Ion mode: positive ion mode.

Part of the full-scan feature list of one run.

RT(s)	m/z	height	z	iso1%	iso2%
1030	543.581	1.1e1	-	-	-
1031	563.524	4.9e1	-	-	-
1031	593.572	4.8e1	-	-	-
1031	615.549	4.5e1	-	-	-
1031	586.524	4.1e1	-	-	-
1031	706.706	2.9e1	-	-	-
1031	607.592	4.9e1	-	-	-
1031	673.624	3.1e1	-	-	-
1031	707.478	2.2e1	-	-	-
1031	158.967	1.5e1	-	-	-
1032	565.539	5.0e1	-	-	-
1032	623.623	4.3e1	-	-	-
1032	670.615	4.1e1	-	-	-
1032	570.470	3.4e1	-	-	-
1032	553.538	5.2e1	-	-	-
1032	555.563	2.7e1	-	-	-
1032	621.423	1.8e1	-	-	-
1032	226.952	1.7e1	-	-	-
1032	149.026	1.7e1	-	-	-
1032	502.420	1.5e1	-	-	-
1033	357.263	5.0e1	-	-	-
1033	628.570	4.1e1	-	-	-
1033	656.598	4.0e1	-	-	-
1033	510.491	3.8e1	-	-	-
1033	635.623	3.8e1	-	-	-
1033	686.649	3.7e1	-	-	-
1033	537.517	3.3e1	-	-	-
1033	612.533	3.2e1	-	-	-
1033	569.454	2.2e1	-	-	-
1033	479.415	1.9e1	-	-	-
1034	588.536	5.1e1	-	-	-
1034	674.644	4.5e1	-	-	-
1034	556.465	1.9e1	-	-	-
1034	959.567	1.9e1	-	-	-
1034	603.563	4.9e1	-	-	-
1034	589.539	4.3e1	-	-	-
1034	600.533	4.2e1	-	-	-
1034	613.527	4.0e1	-	-	-
1034	661.643	3.5e1	-	-	-
1034	558.493	3.1e1	-	-	-
1034	391.290	2.7e1	-	-	-
1034	541.531	2.6e1	-	-	-
1034	519.442	2.5e1	-	-	-
1034	575.420	2.3e1	-	-	-
1034	327.257	1.5e1	-	-	-
1034	350.325	1.4e1	-	-	-
1034	392.292	1.2e1	-	-	-
1035	313.232	4.0e1	-	-	-
1035	637.644	3.4e1	-	-	-
1035	559.482	2.2e1	-	-	-
1035	516.444	1.9e1	-	-	-
1036	617.560	4.4e1	-	-	-
1036	581.571	4.4e1	-	-	-
1036	129.991	2.8e1	-	-	-
1036	555.554	2.6e1	-	-	-
1036	506.461	2.4e1	-	-	-
1036	401.281	4.5e1	-	-	-
1036	419.317	4.0e1	-	-	-
1036	704.683	3.8e1	-	-	-
1036	521.475	3.0e1	-	-	-
1036	217.105	2.7e1	-	-	-
1036	543.448	2.2e1	-	-	-
1037	621.594	4.7e1	-	-	-
1037	399.307	4.3e1	-	-	-
1037	656.587	3.9e1	-	-	-
1037	124.088	1.3e1	-	-	-
1037	603.546	4.3e1	-	-	-
1037	136.021	1.5e1	-	-	-
1038	553.548	4.0e1	-	-	-
1038	675.645	2.8e1	-	-	-
1038	714.689	2.4e1	-	-	-
1038	579.547	5.2e1	-	-	-
1038	774.559	2.8e1	-	-	-
1038	621.436	2.7e1	-	-	-
1038	705.540	2.5e1	-	-	-
1038	619.431	2.0e1	-	-	-
1039	560.515	3.7e1	-	-	-
1039	1347.872	3.5e1	1	103	-
1039	522.487	3.5e1	-	-	-
1039	441.297	3.4e1	-	-	-
1039	717.542	2.1e1	-	-	-
1039	424.373	1.9e1	-	-	-
1039	721.529	4.8e1	-	-	-
1039	146.982	3.7e1	-	-	-
1039	561.510	3.2e1	-	-	-
1040	619.584	4.6e1	-	-	-
1040	844.628	4.4e1	-	-	-
1040	702.680	4.1e1	-	-	-
1040	600.540	3.6e1	-	-	-
1040	498.485	3.3e1	-	-	-
1040	385.291	3.7e1	-	-	-
1041	603.541	4.6e1	-	-	-
1041	533.477	1.9e1	-	-	-
1041	129.989	3.5e1	-	-	-
1041	613.537	2.7e1	-	-	-
1041	619.440	2.0e1	-	-	-
1042	355.283	1.9e1	-	-	-
1042	652.656	5.2e1	-	-	-
1042	595.582	5.0e1	-	-	-
1042	581.579	4.3e1	-	-	-
1042	520.483	2.7e1	-	-	-
1042	480.448	2.2e1	-	-	-
1042	457.333	1.4e1	-	-	-
1043	563.522	5.2e1	-	-	-
1043	674.653	4.8e1	-	-	-
1043	605.571	4.8e1	-	-	-
1043	593.570	4.8e1	-	-	-
1043	619.594	3.9e1	-	-	-
1043	698.654	2.8e1	-	-	-
1043	532.472	2.7e1	-	-	-
1043	659.612	2.6e1	-	-	-
1043	511.508	2.2e1	-	-	-
1043	506.466	2.2e1	-	-	-
1043	105.959	1.1e1	-	-	-
1043	631.574	4.6e1	-	-	-
1043	509.483	1.9e1	-	-	-
1044	524.508	4.8e1	-	-	-
1044	614.537	4.1e1	-	-	-
1044	674.639	3.9e1	-	-	-
1044	587.520	3.9e1	-	-	-
1044	503.431	1.2e1	-	-	-
1044	663.661	3.6e1	-	-	-
1044	512.523	3.2e1	-	-	-
1044	557.478	3.1e1	-	-	-
1044	520.473	3.0e1	-	-	-
1044	273.167	2.6e1	-	-	-
1044	473.336	1.6e1	-	-	-
1045	609.600	4.9e1	-	-	-
1045	600.532	3.9e1	-	-	-
1045	525.502	3.0e1	-	-	-
1045	510.494	4.3e1	-	-	-
1045	546.488	4.1e1	-	-	-
1045	549.511	3.9e1	-	-	-
1045	508.471	3.1e1	-	-	-
1045	586.516	3.1e1	-	-	-
1045	112.089	2.2e1	-	-	-
1045	583.465	1.3e1	-	-	-
1046	621.439	3.2e1	-	-	-
1046	665.665	3.0e1	-	-	-
1046	696.509	1.9e1	-	-	-
1046	686.187	1.8e1	-	-	-
1046	607.579	5.1e1	-	-	-
1046	644.594	5.0e1	-	-	-
1046	575.514	4.7e1	-	-	-
1046	551.527	4.1e1	-	-	-
1046	656.601	3.9e1	-	-	-
1046	696.646	2.9e1	-	-	-
1046	528.547	2.3e1	-	-	-
1046	421.326	1.3e1	-	-	-
1047	619.580	5.1e1	-	-	-
1047	647.623	4.3e1	-	-	-
1047	684.616	3.7e1	-	-	-
1047	445.307	3.6e1	-	-	-
1047	661.630	3.5e1	-	-	-
1047	413.273	3.3e1	-	-	-
1047	535.487	3.3e1	-	-	-
1047	399.314	3.2e1	-	-	-
1047	583.594	3.1e1	-	-	-
1047	523.490	2.9e1	-	-	-
1047	424.371	2.4e1	-	-	-
1047	556.431	2.1e1	-	-	-
1047	680.466	1.7e1	-	-	-
1047	526.532	4.8e1	-	-	-
1047	577.539	4.7e1	-	-	-
1047	496.465	3.9e1	-	-	-
1047	265.963	2.4e1	-	-	-
1047	701.673	1.8e1	-	-	-
1047	408.370	1.4e1	-	-	-
1047	483.369	1.0e1	-	-	-
1048	429.312	3.1e1	-	-	-
1048	112.087	2.6e1	-	-	-
1048	696.661	2.5e1	-	-	-
1048	571.473	2.5e1	-	-	-
1048	484.385	2.0e1	-	-	-
1048	419.315	1.3e1	-	-	-
1048	617.571	4.6e1	-	-	-
1048	609.605	4.6e1	-	-	-
1048	561.494	3.5e1	-	-	-
1048	685.195	2.8e1	-	-	-
1048	657.598	2.7e1	-	-	-
1048	543.453	2.3e1	-	-	-
1048	102.090	1.9e1	-	-	-
1049	589.534	5.0e1	-	-	-
1049	534.503	4.4e1	-	-	-
1049	637.637	4.0e1	-	-	-
1049	684.197	3.7e1	-	-	-
1049	496.475	3.1e1	-	-	-
1049	821.570	2.5e1	-	-	-
1049	484.473	2.5e1	-	-	-
1049	702.422	1.4e1	-	-	-
1049	702.680	4.6e1	-	-	-
1049	766.526	3.8e1	-	-	-
1049	698.201	3.0e1	-	-	-
1049	659.625	2.7e1	-	-	-
1049	752.510	2.6e1	-	-	-
1050	512.511	3.9e1	-	-	-
1050	904.510	2.4e1	-	-	-
1050	575.401	1.9e1	-	-	-
1050	401.287	4.8e1	-	-	-
1050	565.545	4.6e1	-	-	-
